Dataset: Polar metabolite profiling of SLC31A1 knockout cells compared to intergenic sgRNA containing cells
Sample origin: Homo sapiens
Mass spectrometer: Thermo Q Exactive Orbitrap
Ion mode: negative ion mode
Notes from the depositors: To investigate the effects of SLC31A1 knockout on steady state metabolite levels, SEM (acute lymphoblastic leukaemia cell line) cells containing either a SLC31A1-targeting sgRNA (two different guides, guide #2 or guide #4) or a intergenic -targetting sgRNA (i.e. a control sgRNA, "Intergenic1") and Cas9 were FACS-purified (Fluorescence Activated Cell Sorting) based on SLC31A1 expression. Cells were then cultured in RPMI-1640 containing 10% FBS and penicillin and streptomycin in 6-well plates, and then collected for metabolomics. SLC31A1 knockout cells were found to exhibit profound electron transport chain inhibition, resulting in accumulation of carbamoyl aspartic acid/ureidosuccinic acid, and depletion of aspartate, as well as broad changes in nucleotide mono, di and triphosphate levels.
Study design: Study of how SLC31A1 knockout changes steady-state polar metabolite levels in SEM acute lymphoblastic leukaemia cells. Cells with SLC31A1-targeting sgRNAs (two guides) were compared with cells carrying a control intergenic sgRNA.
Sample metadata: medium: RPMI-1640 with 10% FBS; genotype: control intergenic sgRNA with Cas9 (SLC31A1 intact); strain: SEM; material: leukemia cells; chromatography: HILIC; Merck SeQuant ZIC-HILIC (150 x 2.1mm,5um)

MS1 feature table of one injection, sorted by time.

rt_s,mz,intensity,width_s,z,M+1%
511,395.174,1.5e5,28,-,-
511,428.933,1.5e5,27,-,-
511,163.015,1.5e5,8,-,-
511,558.998,1.3e5,10,-,-
511,200.020,1.2e5,10,-,-
511,309.984,1.1e5,28,-,-
512,386.090,9.6e5,8,1,18
512,331.067,6.5e5,12,-,-
512,249.042,6.3e5,15,-,-
512,416.100,4.0e5,9,-,-
512,165.035,3.8e5,10,-,-
512,385.094,3.3e5,6,-,-
512,134.990,2.5e5,17,-,-
512,332.043,2.1e5,9,-,-
512,215.977,1.8e5,22,-,-
512,170.997,1.2e5,5,-,-
512,198.077,1.2e5,8,-,-
512,98.743,1.1e5,85,-,-
514,75.009,1.1e6,10,-,-
514,277.037,9.8e5,8,-,-
514,217.035,5.2e5,22,-,-
514,414.085,4.9e5,7,-,-
514,164.985,2.4e5,10,-,-
514,294.055,2.2e5,20,-,-
514,196.065,1.9e5,13,-,-
514,233.047,1.9e5,10,-,-
514,276.041,1.8e5,15,-,-
514,423.095,1.6e5,9,-,-
514,306.995,1.1e5,9,-,-
514,291.083,9.4e4,12,-,-
515,88.040,1.3e6,5,-,-
515,396.970,7.4e5,17,-,-
515,337.049,4.9e5,16,-,-
515,136.863,3.6e5,24,-,-
515,335.061,2.6e5,6,-,-
515,442.080,2.2e5,10,-,-
515,162.971,2.1e5,8,-,-
515,111.009,2.1e5,20,-,-
515,189.021,1.9e5,17,-,-
515,376.050,1.9e5,15,-,-
515,315.985,1.8e5,10,-,-
515,391.069,1.8e5,7,-,-
515,163.081,1.7e5,9,-,-
515,200.998,1.5e5,22,-,-
515,304.036,1.4e5,13,-,-
515,394.759,1.4e5,20,-,-
515,184.025,1.0e5,21,-,-
515,323.079,8.9e4,10,-,-
516,239.003,1.2e6,14,-,-
516,266.998,1.1e6,9,-,-
516,357.068,4.2e5,12,-,-
516,277.056,3.9e5,17,-,-
516,216.993,3.8e5,12,-,-
516,261.061,3.4e5,15,-,-
516,238.007,3.2e5,12,-,-
516,255.014,3.2e5,12,-,-
516,358.024,3.1e5,14,-,-
516,329.052,2.2e5,15,-,-
516,199.025,1.5e5,19,-,-
516,275.041,1.5e5,28,-,-
516,351.074,1.4e5,6,-,-
516,152.872,1.2e5,10,-,-
516,348.055,1.1e5,7,-,-
516,177.040,1.0e5,25,-,-
517,269.014,1.3e6,10,-,-
517,279.072,1.2e6,12,1,14
517,71.014,1.2e6,7,-,-
517,364.069,7.5e5,10,-,-
517,262.056,5.8e5,9,-,-
517,92.928,4.0e5,12,-,-
517,268.018,4.0e5,10,-,-
517,246.057,3.8e5,16,1,19
517,193.035,3.8e5,13,-,-
517,144.006,3.7e5,13,-,-
517,179.056,3.6e5,8,-,-
517,291.072,3.4e5,16,-,-
517,244.046,2.9e5,7,-,-
517,354.068,2.9e5,12,-,-
517,318.064,2.8e5,9,-,-
517,201.017,2.5e5,9,-,-
517,288.909,2.2e5,8,-,-
517,141.019,2.0e5,20,-,-
517,326.073,1.8e5,9,-,-
517,377.053,1.3e5,15,-,-
517,345.047,1.1e5,20,-,-
517,211.025,1.1e5,22,-,-
517,459.025,1.0e5,8,-,-
518,334.059,1.5e6,12,1,15
518,208.935,1.4e6,7,-,-
518,355.052,1.3e6,13,1,12
518,235.046,1.2e6,14,-,-
518,389.053,7.0e5,8,-,-
518,234.062,6.9e5,13,-,-
518,187.025,6.8e5,12,-,-
518,216.051,4.8e5,7,-,-
518,217.083,4.4e5,8,-,-
518,119.035,4.3e5,9,-,-
518,173.009,4.2e5,15,-,-
518,333.063,4.2e5,13,-,-
518,316.981,4.1e5,10,-,-
